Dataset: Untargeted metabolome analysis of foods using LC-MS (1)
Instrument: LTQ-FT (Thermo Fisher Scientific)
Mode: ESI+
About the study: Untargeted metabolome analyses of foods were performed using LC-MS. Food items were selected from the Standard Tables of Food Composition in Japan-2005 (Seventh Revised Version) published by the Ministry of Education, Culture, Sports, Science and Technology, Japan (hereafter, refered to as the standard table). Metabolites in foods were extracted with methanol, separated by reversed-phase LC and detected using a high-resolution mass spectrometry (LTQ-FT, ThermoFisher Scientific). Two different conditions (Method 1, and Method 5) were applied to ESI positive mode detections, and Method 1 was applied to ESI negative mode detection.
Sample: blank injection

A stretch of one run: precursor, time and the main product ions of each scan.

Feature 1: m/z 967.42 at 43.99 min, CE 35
    Peak m/z    intensity
      949.42          634
      913.12          999
      863.68          189
      845.41          163
      589.00          155

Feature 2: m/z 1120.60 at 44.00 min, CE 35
    Peak m/z    intensity
     1102.75          376
     1084.39          626
     1017.88          266
      989.99          495
      908.20          382
      890.27          197
      882.19          174
      836.81          999
      790.03          138

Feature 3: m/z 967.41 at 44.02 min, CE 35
    Peak m/z    intensity
      854.97          999

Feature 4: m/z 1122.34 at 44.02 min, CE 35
    Peak m/z    intensity
     1122.02          724
     1104.66           44
     1102.23           46
     1094.87           91
      991.10          288
      990.15          999
      971.34           31
      970.48          154
      891.14           57
      890.12          397
      879.97           23
      879.15          115
      877.92          431
      791.00           45
      777.98           80
      699.91           24
      646.23           60
      594.16           41
      546.11           89
      507.55           29
      455.14           26
      442.03           50

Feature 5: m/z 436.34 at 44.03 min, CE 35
    Peak m/z    intensity
      419.68           48
      418.86          192
      418.05          174
      399.85          127
      395.18          153
      392.61           25
      391.24          999
      390.57          490
      386.37          154
      314.88          413
      272.11           62
      260.33           42
      241.03           25
      139.17           48

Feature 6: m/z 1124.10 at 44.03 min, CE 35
    Peak m/z    intensity
     1107.83          985
     1076.21          188
     1034.91          711
     1000.37          464
      958.65          663
      576.60          568
      407.40          418
      355.08          999
      309.85          207

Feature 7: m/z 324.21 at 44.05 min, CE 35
    Peak m/z    intensity
      268.23          999
      212.08           30

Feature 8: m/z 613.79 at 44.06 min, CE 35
    Peak m/z    intensity
      604.93          139
      596.78          119
      596.16          323
      594.86          999
      584.47          142
      578.89          245
      577.10          293
      571.66          220
      570.17          304
      568.87          139
      534.95          285
      531.29          313
      509.20          300
      440.94          187
      348.56           86
      233.31          106

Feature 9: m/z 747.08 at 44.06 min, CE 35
    Peak m/z    intensity
      710.68          999
      342.48          748
      276.59          652

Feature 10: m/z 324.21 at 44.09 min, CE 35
    Peak m/z    intensity
      268.26          999
      212.05           33

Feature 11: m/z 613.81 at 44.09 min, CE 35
    Peak m/z    intensity
      600.36          999
      597.01          182
      596.34          473
      577.40          933
      302.12          335
      283.12          280
      255.52          309
      192.25          235

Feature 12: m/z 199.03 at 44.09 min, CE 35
    Peak m/z    intensity
      187.73           66
      181.07          506
      171.08          206
      163.21          274
      157.96          999
      153.07          232
      143.26           31
      142.05           90
      141.13           40
      139.21          112
      122.05           94
      121.09           75
      114.01          248
      111.16           84
      109.91           51
       96.50          193
       92.96          294
       82.98          205
       81.98           53
       80.82          118
       70.84          213
       68.91          124

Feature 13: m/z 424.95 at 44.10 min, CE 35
    Peak m/z    intensity
      384.07          298
      383.05          999

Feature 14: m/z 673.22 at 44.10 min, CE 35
    Peak m/z    intensity
      655.32          999
      630.78          253
      628.94          260
      614.99          363
      613.18          171
      514.55          151
      381.17          289

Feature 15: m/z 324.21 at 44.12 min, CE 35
    Peak m/z    intensity
      268.17          999
      212.15           27

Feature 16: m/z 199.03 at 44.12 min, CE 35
    Peak m/z    intensity
      181.03          976
      179.97           54
      163.10          107
      157.95          999
      153.00          143
      139.04          100
      128.06          110
      125.11           98
      123.02           51
      122.03          187
      121.00          208
      111.03          217
      107.08          151
       99.91           99
       97.13          208
       95.00          158
       92.94          177
       82.96          405
       81.04           65
       79.01           98
       70.91           51
       68.98          156

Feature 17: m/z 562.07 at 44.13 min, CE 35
    Peak m/z    intensity
      543.43          999
      542.50          190
      516.83          369
      459.24          185
      397.26           76

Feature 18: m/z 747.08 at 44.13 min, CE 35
    Peak m/z    intensity
      747.09          110
      728.83          999
      712.93           62
      686.19          117
      635.27          334

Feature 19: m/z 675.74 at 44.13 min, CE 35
    Peak m/z    intensity
      657.70          797
      648.47          205
      630.91          486
      579.28          999
      528.79          645
      503.56          139

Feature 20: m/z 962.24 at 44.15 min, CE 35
    Peak m/z    intensity
      945.85          117
      923.09          999
      824.00           74
      636.54          222
      474.65          205

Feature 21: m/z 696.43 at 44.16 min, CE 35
    Peak m/z    intensity
      687.67           65
      679.14          999
      547.46           39
      457.25           41
      422.67           46
      371.48           83
      285.15           29
      262.91           42

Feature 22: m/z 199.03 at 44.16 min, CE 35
    Peak m/z    intensity
      181.14          559
      163.18          109
      157.84          999
      155.00           82
      137.21           76
      135.04          142
      129.29           86
      121.05          184
      114.11          249
      110.84          132
      107.06          129
      100.05          117
       98.06           88
       97.12          236
       95.10          156
       93.03          136
       85.03          108
       83.85          127
       83.03          154
       81.11           66
       79.02          118
       68.86           73

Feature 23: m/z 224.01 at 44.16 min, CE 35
    Peak m/z    intensity
      207.15          521
      205.05          130
      200.98          112
      182.89          999
      164.99          147
      149.13           39

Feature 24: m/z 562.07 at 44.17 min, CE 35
    Peak m/z    intensity
      545.02           96
      543.75          999
      535.13          302
      525.91          160
      520.86          906
      519.19          151
      486.20          199
      313.27           82

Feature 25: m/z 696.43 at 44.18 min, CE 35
    Peak m/z    intensity
      679.38          999
      678.73          115
      677.73           62
      635.20           21
      617.44           20
      615.17           23
      573.22           24
      566.96           26
      459.23           42
      355.01           49
      353.03           43
      312.59           48
      308.72           24

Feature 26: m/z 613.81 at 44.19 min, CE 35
    Peak m/z    intensity
      596.39          190
      594.63           68
      577.13           81
      574.97          359
      571.42          271
      566.59          266
      558.28          215
      555.25          322
      495.87          773
      455.13          999
      438.79          403
      421.20          220
      415.17          139
      267.26          171

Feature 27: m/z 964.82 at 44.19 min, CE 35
    Peak m/z    intensity
      950.36          999
      947.50          605
      939.77          983
      928.29          585
      910.21          317
      883.47          424

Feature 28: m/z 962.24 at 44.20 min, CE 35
    Peak m/z    intensity
      361.67          999

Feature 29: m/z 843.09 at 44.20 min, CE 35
    Peak m/z    intensity
      825.93          282
      818.02           78
      806.29          316
      802.58          999
      773.24          303
      684.04          118
      554.18          570

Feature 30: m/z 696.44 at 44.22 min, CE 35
    Peak m/z    intensity
      679.42          999
      677.97           57
      670.48           47
      485.28           25
      441.18          106
      351.36           23
      309.23           86

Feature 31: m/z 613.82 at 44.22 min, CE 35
    Peak m/z    intensity
      596.55          963
      576.32          780
      540.38          558
      504.10          638
      433.41          729
      411.37          652
      323.02          999
      228.62          590

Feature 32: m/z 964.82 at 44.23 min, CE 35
    Peak m/z    intensity
      960.35          999
      866.06          191

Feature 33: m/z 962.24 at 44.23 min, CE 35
    Peak m/z    intensity
      897.97          999

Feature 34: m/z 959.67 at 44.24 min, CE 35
    Peak m/z    intensity
      899.89          999

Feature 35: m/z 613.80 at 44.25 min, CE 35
    Peak m/z    intensity
      604.81          893
      599.86          223
      596.05          999
      582.92          244
      418.12          759
      278.99          350

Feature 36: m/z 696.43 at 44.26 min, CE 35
    Peak m/z    intensity
      680.33          150
      679.24          999
      667.22           39
      651.97           82
      636.25           40
      485.18          214
      355.19           37
      353.12           87
      324.15           45
      309.06           31
      285.92           71
      265.14           29

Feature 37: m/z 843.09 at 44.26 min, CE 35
    Peak m/z    intensity
      820.64          602
      813.38          140
      800.83          807
      797.02          150
      795.71          999
      680.55          112
      324.87          121

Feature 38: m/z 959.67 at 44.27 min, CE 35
    Peak m/z    intensity
      959.46           50
      921.16          999
      913.11          200
      863.58           82
      794.38          822
      742.58          234
      735.30           90
      329.37           54

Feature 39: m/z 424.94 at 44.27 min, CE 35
    Peak m/z    intensity
      407.24          999
      406.58          740
      380.67          342
      267.27          147
      158.18          297

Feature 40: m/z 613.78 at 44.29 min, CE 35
    Peak m/z    intensity
      596.52          171
      595.46          999
      586.24          582
      583.33          946
      566.88          157
      558.19          518
      553.36          410
      532.99          324
      525.22          577
      521.93          597
      478.69          491
      465.26          198
      419.34          571
      415.26          439
      408.89          146
      357.14          516
      199.09          321

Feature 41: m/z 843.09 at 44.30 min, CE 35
    Peak m/z    intensity
      833.38          999
      831.68          737
      819.40          673
      783.25          364
      623.26          287
      514.62          305

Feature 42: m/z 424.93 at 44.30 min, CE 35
    Peak m/z    intensity
      407.55          999
      360.80          355
      339.38          613
      158.94          590

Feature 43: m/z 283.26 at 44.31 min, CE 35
    Peak m/z    intensity
      274.12           42
      267.05           63
      265.19          999
      255.12           84
      247.21          430
      243.22          146
      241.89          112
      241.13           66
      225.08           96
      209.21           82
      207.10           65
      205.25           38
      201.15           59
      195.27           65
      177.13          167
      163.26           48
      143.19           51
      141.27           53
      133.25           49
      125.10           54
      109.17           77
       88.99           68

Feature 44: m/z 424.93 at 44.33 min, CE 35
    Peak m/z    intensity
      425.11          232
      407.49          698
      392.71          999
      363.01          248
      353.46          684
      308.01          202
      245.46          888
      136.05          434

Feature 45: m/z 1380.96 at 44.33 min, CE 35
    Peak m/z    intensity
     1198.71          999
     1088.81          419

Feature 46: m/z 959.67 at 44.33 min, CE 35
    Peak m/z    intensity
      950.78          370
      923.19          999

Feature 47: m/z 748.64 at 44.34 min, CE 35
    Peak m/z    intensity
      733.00          446
      712.15          413
      702.12          999
      681.96          427
      663.80          261
      590.17          495
      524.70          130
      450.70          113
      347.96          594

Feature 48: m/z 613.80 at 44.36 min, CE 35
    Peak m/z    intensity
      613.71          322
      599.19          184
      596.16          999
      595.18          618
      578.00          393
      573.21          434
      568.38          156
      567.20          369
      548.89          175
      509.76          159

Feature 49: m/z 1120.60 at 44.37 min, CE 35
    Peak m/z    intensity
     1090.81          817
      899.34          999

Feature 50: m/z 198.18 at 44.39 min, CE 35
    Peak m/z    intensity
      181.42          170
      180.19          459
      163.24          508
      156.87          493
      156.24          376
      138.02          251
      135.11          251
      128.30          257
      125.15          199
      121.01          299
      113.92          420
      110.71          379
      107.11          847
      105.01          171
       97.19          310
       95.09          517
       92.99          252
       82.97          982
       80.86          999
       78.95          397
       68.99          207
       66.80          309

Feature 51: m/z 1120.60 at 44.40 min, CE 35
    Peak m/z    intensity
     1062.71          957
      698.49          999
      543.88          584

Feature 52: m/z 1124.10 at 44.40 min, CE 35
    Peak m/z    intensity
      991.92          243
      880.46          999

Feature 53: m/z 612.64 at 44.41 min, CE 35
    Peak m/z    intensity
      594.96          799
      594.17          999
      593.30          332
      566.36          233
      553.74          232
      493.30          499
      426.20          148
      422.14          199
      396.18          605
      355.89          797
      208.14          199

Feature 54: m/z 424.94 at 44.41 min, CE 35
    Peak m/z    intensity
      415.35           47
      408.59          114
      407.36          999
      406.08           64
      405.03           98
      402.14          190
      393.21           94
      388.14           37
      384.10          216
      379.13          203
      377.84           61
      366.08           27
      364.43           65
      344.14           66
      335.06           64
      327.28           84
      293.44          118
      291.34           37
      199.91           72
      161.24           58
      148.82           47

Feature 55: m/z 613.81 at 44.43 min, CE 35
    Peak m/z    intensity
      596.06          188
      595.19          999
      578.10          366
      576.58          534
      521.27          521
      516.94          358
      437.03          381
      415.24          107
      397.30          217
      325.75           84
      246.95          284

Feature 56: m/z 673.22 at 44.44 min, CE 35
    Peak m/z    intensity
      655.33          652
      631.80          537
      627.23          571
      582.02          539
      499.28          680
      396.05          999

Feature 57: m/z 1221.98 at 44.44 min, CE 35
    Peak m/z    intensity
     1221.81          460
     1186.73           33
     1185.38          102
     1091.21           94
     1090.21          999
     1089.56           68
      991.07           54
      990.11          302
      979.15          371
      978.25          297
      971.00           46
      879.10           71
      878.08          230
      876.38           99
      866.51           81
      778.07          334
      766.17           87
      763.87          113
      755.26          100
      678.07           43
      666.53           62
      555.29           97

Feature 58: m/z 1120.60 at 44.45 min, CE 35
    Peak m/z    intensity
     1101.54          474
     1092.88          315
     1005.67          290
      804.01          144
      784.20          355
      693.96          999

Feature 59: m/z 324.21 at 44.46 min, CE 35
    Peak m/z    intensity
      268.23          999
      212.24           28

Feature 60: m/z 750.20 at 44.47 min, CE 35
    Peak m/z    intensity
      729.94          983
      693.38          999
      616.15          358

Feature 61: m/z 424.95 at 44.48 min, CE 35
    Peak m/z    intensity
      407.60          823
      406.38          605
      396.74          121
      392.85          154
      389.29          999
      381.60          132
      361.38          496
      331.62          264
      329.26          357
      304.59           99
      287.21          155
      284.21          462
      283.25          597
      267.21          796
      251.23          187
      222.00          548
      212.11          361
      174.58          259

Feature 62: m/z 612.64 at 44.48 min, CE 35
    Peak m/z    intensity
      595.49          999
      594.39          314
      575.70          363
      575.04          153
      569.78          145
      566.22          338
      534.52          153
      510.47          266
      461.24          180
      392.03           80
      388.02          137
      378.46          194
      354.89          317

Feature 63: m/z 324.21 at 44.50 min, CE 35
    Peak m/z    intensity
      268.14          999
      212.10           26
